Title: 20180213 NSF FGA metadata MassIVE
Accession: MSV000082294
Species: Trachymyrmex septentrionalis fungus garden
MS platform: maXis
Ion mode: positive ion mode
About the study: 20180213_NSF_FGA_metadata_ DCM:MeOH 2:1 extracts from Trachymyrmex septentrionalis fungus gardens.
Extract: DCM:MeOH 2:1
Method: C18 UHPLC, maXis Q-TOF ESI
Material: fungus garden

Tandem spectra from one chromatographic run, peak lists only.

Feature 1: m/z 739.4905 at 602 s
strong (>30%): 739.495
medium (5-30%): 162.982 255.209 279.128 298.154 335.260 366.209 392.254 409.268 443.068 481.380 521.411 522.401 553.355 575.558 606.463 612.515 736.613

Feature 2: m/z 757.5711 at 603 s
strong (>30%): 757.570
medium (5-30%): 184.073 515.380 516.392 645.441 755.515
weak (<5%): 191.138 215.053 271.111 326.225 365.147 431.241 475.147 504.353 544.376 646.455 691.512 715.534

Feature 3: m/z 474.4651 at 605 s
strong (>30%): 167.995
medium (5-30%): 135.017 185.141 238.222 252.237 263.150 307.139 309.264 318.791 361.258 392.422 406.961 467.255 471.340 471.477 474.471
weak (<5%): 407.004 472.396

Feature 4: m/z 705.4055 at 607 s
strong (>30%): 705.405
medium (5-30%): 279.201 703.515
weak (<5%): 119.050 166.120 173.134 190.135 193.177 195.102 202.085 204.980 252.091 261.182 285.003 323.182 344.899 605.381 661.443

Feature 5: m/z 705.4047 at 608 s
strong (>30%): 705.405
weak (<5%): 95.068 117.070 168.002 216.147 271.113 287.153 325.202 335.235 360.148 386.177 411.175 453.242 462.269 620.299 643.189 645.511 663.010

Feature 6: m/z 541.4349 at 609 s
strong (>30%): 261.123 401.279 402.284 541.437
medium (5-30%): 115.073 120.967 173.013 177.109 199.036 205.196 207.222 211.154 262.130 311.011 359.001 379.061 498.382 539.344

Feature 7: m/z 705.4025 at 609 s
strong (>30%): 705.407
weak (<5%): 115.962 132.101 167.994 219.173 251.195 276.173 280.206 286.158 305.177 307.186 322.171 388.279 619.285 624.992 639.324 645.366 703.664

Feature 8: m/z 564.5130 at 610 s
strong (>30%): 98.984 282.282
medium (5-30%): 193.083 211.087 239.138 264.967 279.017 282.260 309.125 310.312 376.115 379.157 379.295 464.518 515.313 527.398 529.342 534.508

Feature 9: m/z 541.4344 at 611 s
strong (>30%): 261.123 401.279 541.436
medium (5-30%): 167.996 267.217 282.283 402.282 457.966 481.103 539.331
weak (<5%): 120.976 175.018 227.033 262.127 283.285 302.915 458.305 539.488

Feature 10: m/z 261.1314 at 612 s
strong (>30%): 261.129
medium (5-30%): 116.976 137.037 152.987 159.104 160.025 164.105 184.106 230.867

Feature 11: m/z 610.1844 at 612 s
strong (>30%): 221.083 239.095 266.997 299.061 355.069 356.067
medium (5-30%): 147.070 149.044 167.053 241.092 281.048 285.013 300.063 357.069 374.092 400.983 401.982 416.998

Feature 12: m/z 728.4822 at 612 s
strong (>30%): 683.428 684.424
medium (5-30%): 105.068 156.139 182.984 253.060 327.076 330.147 353.088 479.240 489.058 513.069 557.273 579.359 580.354 605.394 642.414 726.445

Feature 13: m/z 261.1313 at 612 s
strong (>30%): 261.131
medium (5-30%): 115.966 134.965 135.093 139.098 154.077 166.058 174.858 190.094 195.014 211.885 215.889 243.148 245.140 259.114

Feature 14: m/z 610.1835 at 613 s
strong (>30%): 221.088 281.052 285.004 299.062 355.069 369.335
medium (5-30%): 149.049 239.097 267.000 282.050 283.043 286.011 299.260 328.303 356.069 400.987 542.384 593.560

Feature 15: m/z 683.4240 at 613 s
strong (>30%): 327.075 353.095 453.217 454.226 479.231 557.285 579.360 605.367 606.367 683.417
medium (5-30%): 253.075 431.121 432.136 480.224 495.266 558.291 680.456 681.248

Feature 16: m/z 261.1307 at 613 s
strong (>30%): 261.132
medium (5-30%): 192.878 202.861 221.169 248.906
weak (<5%): 122.958

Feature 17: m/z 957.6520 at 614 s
strong (>30%): 957.648
medium (5-30%): 218.991 307.263 394.140 607.019 645.363 705.402 753.532 792.493
weak (<5%): 266.896 279.155 321.169 397.034 646.385 804.576 831.456 899.592 953.647

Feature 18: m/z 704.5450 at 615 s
strong (>30%): 245.116 286.143 304.153 322.164 350.158 434.289 462.280 704.536
medium (5-30%): 190.126 191.131 258.145 263.132 287.142 323.172 332.151 351.164 463.283 574.412

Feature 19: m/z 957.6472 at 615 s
strong (>30%): 957.646
medium (5-30%): 299.260 329.247 353.232 379.075 419.137 544.196 610.888 646.324 705.354 803.548 839.019 900.852 921.652
weak (<5%): 130.989 577.311 601.304 739.345

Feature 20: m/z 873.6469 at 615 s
strong (>30%): 873.639
medium (5-30%): 145.100 236.989 307.223 330.201 340.143 354.311 357.014 400.459 444.818 463.274 593.285 645.491 705.329 705.523 727.340 760.567 871.492

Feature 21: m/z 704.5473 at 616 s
strong (>30%): 286.142 304.154 322.168 350.160 434.287 462.281
medium (5-30%): 217.126 226.127 245.114 263.125 268.131 276.151 287.144 323.174 351.169 435.296 463.291 619.292

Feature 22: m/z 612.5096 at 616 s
strong (>30%): 175.017 231.078
medium (5-30%): 143.109 207.124 223.012 232.056 233.154 247.210 249.093 299.113 299.265 301.208 323.043 369.335 435.984 459.163 529.996 610.540

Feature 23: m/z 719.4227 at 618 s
strong (>30%): 719.422
medium (5-30%): 121.101 172.000 215.052 219.168 265.244 359.074 361.300 365.147 512.716 593.377 621.302 624.518 629.344 637.211 648.561 716.493 717.441

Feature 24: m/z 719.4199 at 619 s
strong (>30%): 719.426
medium (5-30%): 142.951 151.082 221.176 232.957 359.303 363.190 449.363 575.514 577.335 578.249 631.274 652.437 654.457 685.430 716.106 717.436 717.594

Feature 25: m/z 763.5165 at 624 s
strong (>30%): 101.072
medium (5-30%): 98.073 184.071 229.152 231.147 246.125 319.170 322.136 347.944 351.004 385.227 608.521 664.292 696.976 719.419 723.346 759.604 761.569

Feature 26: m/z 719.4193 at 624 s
strong (>30%): 719.421
medium (5-30%): 267.193 439.206 461.202 495.262 496.276 551.328 607.394 608.401 663.455 717.426
weak (<5%): 238.180 365.032 420.354 496.194 524.479 632.949 660.919

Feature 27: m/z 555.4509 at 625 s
strong (>30%): 555.452
medium (5-30%): 97.029 159.090 222.979 248.999 275.122 290.798 297.253 308.299 311.003 401.285 402.282 415.292 416.167 553.334 553.510

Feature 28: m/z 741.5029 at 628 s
strong (>30%): 741.505
medium (5-30%): 115.963 155.070 371.219 559.501 655.326 698.459 724.374 738.837
weak (<5%): 227.008 302.055 402.336 538.444 560.097 621.388 627.541 685.436 739.501

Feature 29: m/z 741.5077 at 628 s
strong (>30%): 741.508
medium (5-30%): 289.220 561.521 561.552 621.927 698.432 739.511
weak (<5%): 134.104 263.094 294.217 360.356 404.238 455.316 488.383 511.236 526.309 526.421 715.923

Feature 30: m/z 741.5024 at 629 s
strong (>30%): 741.504
medium (5-30%): 121.101
weak (<5%): 100.859 139.114 158.963 174.136 199.026 251.116 325.099 557.266 593.382 594.386 603.930 637.312 685.414 698.427 738.840 739.518

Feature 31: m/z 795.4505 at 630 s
strong (>30%): 795.450
medium (5-30%): 151.112 198.094 216.923 217.106 218.927 293.048 315.234 327.080 407.159 498.289 536.298 560.475 560.544 576.220 705.329 735.489 757.078

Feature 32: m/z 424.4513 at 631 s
strong (>30%): 424.449
medium (5-30%): 109.101 120.990 173.009 177.086 184.988 199.033 251.062 279.113 311.987 334.132 368.378 369.389 380.991 422.205 422.271
weak (<5%): 332.139

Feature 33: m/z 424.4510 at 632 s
strong (>30%): 130.155 424.452
medium (5-30%): 127.980 132.988 153.066 155.017 158.182 161.023 200.187 257.267 277.985 291.067 292.121 337.165 339.164 357.282

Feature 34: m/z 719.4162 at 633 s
strong (>30%): 719.411
medium (5-30%): 120.989 124.937 140.080 161.975 173.077 222.977 226.981 461.195 464.993 607.390 648.814 655.226 663.134 676.282 716.540 716.713 717.449

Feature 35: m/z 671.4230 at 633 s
strong (>30%): 671.422
medium (5-30%): 163.031 177.159 185.980 205.008 211.029 245.116 268.824 295.197 420.232 494.146 498.225 603.528 605.007 605.936 609.986 668.424 668.530

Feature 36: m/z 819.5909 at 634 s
strong (>30%): 819.590
medium (5-30%): 118.074 359.214 382.069 395.187 447.036 477.315 483.035 489.113 514.976 670.398 696.417 757.436 758.579 775.467 775.678 815.533 817.575

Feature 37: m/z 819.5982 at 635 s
strong (>30%): 707.470 817.595 819.595
medium (5-30%): 115.962 126.052 213.018 251.112 300.225 391.293 421.100 481.237 532.070 634.422 670.412 708.474 740.675 773.466 816.499

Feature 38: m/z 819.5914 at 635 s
strong (>30%): 819.592
medium (5-30%): 142.020 157.110 191.177 226.948 318.914 319.053 459.315 502.251 543.319 548.286 706.430 707.474 723.033 751.605 763.283 773.479 817.586

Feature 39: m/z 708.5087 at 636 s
strong (>30%): 495.255 551.326 607.379 663.445
medium (5-30%): 135.970 199.087 205.023 287.203 415.297 496.277 523.285 526.350 551.379 552.337 608.393 627.451 664.444 687.780

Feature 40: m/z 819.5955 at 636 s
strong (>30%): 819.588
medium (5-30%): 196.052 255.923 261.134 299.305 315.105 375.357 418.256 437.277 489.136 566.365 594.334 685.423 687.435 707.482 779.046 816.889 817.574

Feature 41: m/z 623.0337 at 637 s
strong (>30%): 540.006 558.029 623.037
medium (5-30%): 289.941 331.950 349.966 351.971 353.955 373.952 395.963 413.974 415.966 455.993 475.980 477.993 541.011 620.368 621.403

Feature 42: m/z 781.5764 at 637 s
strong (>30%): 781.578
medium (5-30%): 136.089 184.076 252.889 305.177 309.105 318.091 333.010 335.025 441.156 483.283 495.265 540.365 597.470 599.471 724.466 743.025 779.472

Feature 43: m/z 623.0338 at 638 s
strong (>30%): 331.952 477.992 540.001 623.033
medium (5-30%): 115.077 171.953 188.012 270.979 274.932 279.246 287.948 351.971 413.974 415.973 455.996 476.013 541.010 558.010

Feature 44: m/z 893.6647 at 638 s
strong (>30%): 893.677
medium (5-30%): 158.959 197.937 198.148 216.919 245.098 343.225 430.911 569.327 585.029 623.009 685.484 697.430 808.963 824.273 824.989
weak (<5%): 233.112 391.962

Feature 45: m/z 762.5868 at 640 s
strong (>30%): 494.350 762.588
medium (5-30%): 147.084 353.138 379.267 402.268 492.335 538.323 548.384 606.472 618.581 650.471 651.460 651.499 678.958 698.081 718.615 744.480

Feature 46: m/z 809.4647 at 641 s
strong (>30%): 809.467
medium (5-30%): 120.972 140.068 173.079 227.018 236.028 321.096 324.147 339.147 423.328 460.979 483.810 497.011 672.430 676.305 715.917 717.948 773.743

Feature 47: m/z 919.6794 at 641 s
strong (>30%): 919.692
weak (<5%): 109.097 175.027 184.888 210.045 219.095 258.127 293.182 322.961 353.287 368.159 637.310 760.492 878.496 881.038 915.674 917.620 917.679

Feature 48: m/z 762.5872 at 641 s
strong (>30%): 762.584
medium (5-30%): 101.070 164.080 184.072 243.104 295.275 315.229 334.991 336.214 464.282 484.919 492.352 493.341 507.413 522.346 607.460 650.450 759.562

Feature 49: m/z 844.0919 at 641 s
strong (>30%): 307.258 844.087
medium (5-30%): 125.044 298.258 308.269 449.332 471.103 491.328 504.359 520.183 665.337 717.450 727.428 728.402 772.629 773.708 797.492 842.138

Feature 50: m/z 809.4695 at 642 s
strong (>30%): 809.463
medium (5-30%): 135.970 146.963 146.980 367.109 386.962 399.958 467.098 504.334 505.279 587.189 677.544 706.981 765.018 805.625 806.529
weak (<5%): 160.909 254.985

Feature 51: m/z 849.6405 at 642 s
strong (>30%): 849.641
medium (5-30%): 216.996 328.999 357.025 543.271 583.758 647.553 711.437 769.011 811.523 847.142
weak (<5%): 226.944 304.914 490.007 544.971 765.413 767.915 781.544

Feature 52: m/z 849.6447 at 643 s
strong (>30%): 849.641
medium (5-30%): 158.967 438.224 511.211 547.033 687.138 791.462 847.920
weak (<5%): 191.132 462.206 519.202 561.326 614.933 658.987 678.275 678.475 683.416 762.132

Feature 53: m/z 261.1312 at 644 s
strong (>30%): 261.131
medium (5-30%): 161.103 216.126 220.150 232.857 243.133 259.211
weak (<5%): 228.893

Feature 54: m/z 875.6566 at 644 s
strong (>30%): 875.657
weak (<5%): 273.013 274.125 285.916 301.204 339.242 367.960 406.229 436.204 438.312 469.889 510.228 654.544 738.455 741.506 809.472 810.528 873.931

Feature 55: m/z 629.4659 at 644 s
strong (>30%): 489.310 629.469
medium (5-30%): 139.105 245.118 251.056 311.074 349.153 351.152 357.143 411.368 420.926 433.261 529.294 541.369 548.993 570.368 572.360 626.319

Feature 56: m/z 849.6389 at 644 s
strong (>30%): 849.647
medium (5-30%): 134.106 140.055 174.950 219.000 304.975 383.369 433.144 452.001 514.470 542.959 651.069 684.430 693.536 718.583 766.993 785.569 847.628

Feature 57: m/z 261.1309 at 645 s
strong (>30%): 261.135
medium (5-30%): 111.097 135.974 156.987 161.072 184.099 202.869 206.164 240.878

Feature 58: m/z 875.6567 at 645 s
strong (>30%): 875.659
medium (5-30%): 809.470
weak (<5%): 209.084 285.003 307.267 308.268 398.878 519.348 599.252 648.555 703.544 706.802 751.379 791.446 810.502 810.579 817.710 866.125

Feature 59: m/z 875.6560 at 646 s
strong (>30%): 875.664
weak (<5%): 136.116 222.968 283.245 308.262 490.279 498.367 570.901 576.021 593.272 687.135 749.497 809.457 810.492 810.534 873.187 873.577 873.636

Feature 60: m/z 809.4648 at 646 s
strong (>30%): 809.462
medium (5-30%): 805.601 806.615 807.630
weak (<5%): 148.935 187.038 261.187 273.026 277.099 417.267 458.997 523.755 582.990 639.399 669.929 763.381 807.029 807.401

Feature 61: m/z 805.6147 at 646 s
strong (>30%): 805.616
medium (5-30%): 129.985 146.980 166.095 308.267 311.176 321.079 371.191 448.990 479.222 517.341 533.007 536.176 537.313 607.227 722.042 750.520 802.559

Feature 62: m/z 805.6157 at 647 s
strong (>30%): 805.613
medium (5-30%): 172.040 259.125 344.016 364.991 365.029 477.214 684.391 684.432 723.387 788.484
weak (<5%): 159.973 359.052 469.149 621.475 665.437 668.881 690.380

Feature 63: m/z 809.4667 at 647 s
strong (>30%): 809.464
medium (5-30%): 805.611 806.610 807.620
weak (<5%): 172.965 184.888 212.059 238.906 278.155 297.125 336.984 537.200 637.462 674.977 739.017 788.490 807.529 807.769

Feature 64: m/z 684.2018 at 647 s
strong (>30%): 149.044 239.095 285.003 299.063 341.019 355.067 359.029 429.084
medium (5-30%): 167.055 225.043 226.045 240.094 281.048 342.016 356.084 360.031 430.092 431.086

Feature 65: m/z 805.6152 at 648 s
strong (>30%): 787.477 805.625
medium (5-30%): 142.936 145.108 151.123 199.106 221.013 437.444 447.763 463.128 557.287 560.255 621.493 625.508 684.355 685.432 747.522 802.925

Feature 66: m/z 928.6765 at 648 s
strong (>30%): 928.682
medium (5-30%): 158.964 209.018 257.053 286.993 304.861 316.137 355.076 357.075 391.296 424.437 610.323 649.252 684.466 720.563 727.336 866.666 925.701

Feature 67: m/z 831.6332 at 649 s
strong (>30%): 831.625
medium (5-30%): 299.063 355.069 683.423 787.490
weak (<5%): 225.044 239.094 267.088 269.100 285.095 286.009 341.018 356.074 520.339 557.291 661.460 697.831 760.493

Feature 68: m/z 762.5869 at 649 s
strong (>30%): 762.587
medium (5-30%): 158.997 260.133 301.170 306.136 337.992 380.203 503.230 538.339 539.360 650.457 651.462
weak (<5%): 262.144 317.190 364.224 384.846 438.287 494.337

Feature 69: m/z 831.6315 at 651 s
strong (>30%): 831.631
medium (5-30%): 207.032 299.063 319.008 341.029 355.072 709.457 787.487 828.157
weak (<5%): 221.076 230.006 358.941 430.106 583.301 683.437 719.474 769.341 788.507

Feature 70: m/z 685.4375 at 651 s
strong (>30%): 685.437
medium (5-30%): 149.044 170.046 180.916 204.984 218.895 223.061 279.078 308.195 310.933 323.146 343.951 361.007 418.923 505.320 546.211 616.488 683.361

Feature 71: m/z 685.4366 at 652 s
strong (>30%): 685.435
medium (5-30%): 163.053 197.026 197.972 249.972 355.062 390.256 415.237 429.083 438.234 462.864 503.184 505.338 547.349 562.298 645.467 646.451 683.271

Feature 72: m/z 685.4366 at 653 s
strong (>30%): 685.436
medium (5-30%): 109.099 201.008 226.953 267.006 290.985 295.097 316.117 343.026 363.077 399.311 505.270 506.346 565.925 593.291 620.293 682.387 683.485

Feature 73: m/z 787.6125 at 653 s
strong (>30%): 787.604
medium (5-30%): 184.065 195.125 216.098 222.981 444.134 453.189 486.771 551.327 591.479 651.628 683.441 739.924 784.565 784.716 785.544 785.616 785.996

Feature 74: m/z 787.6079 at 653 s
strong (>30%): 787.609
medium (5-30%): 121.100 184.076
weak (<5%): 169.103 388.167 465.227 477.213 535.031 539.073 623.287 707.506 717.253 739.415 741.438 764.182 784.522 785.159 785.640
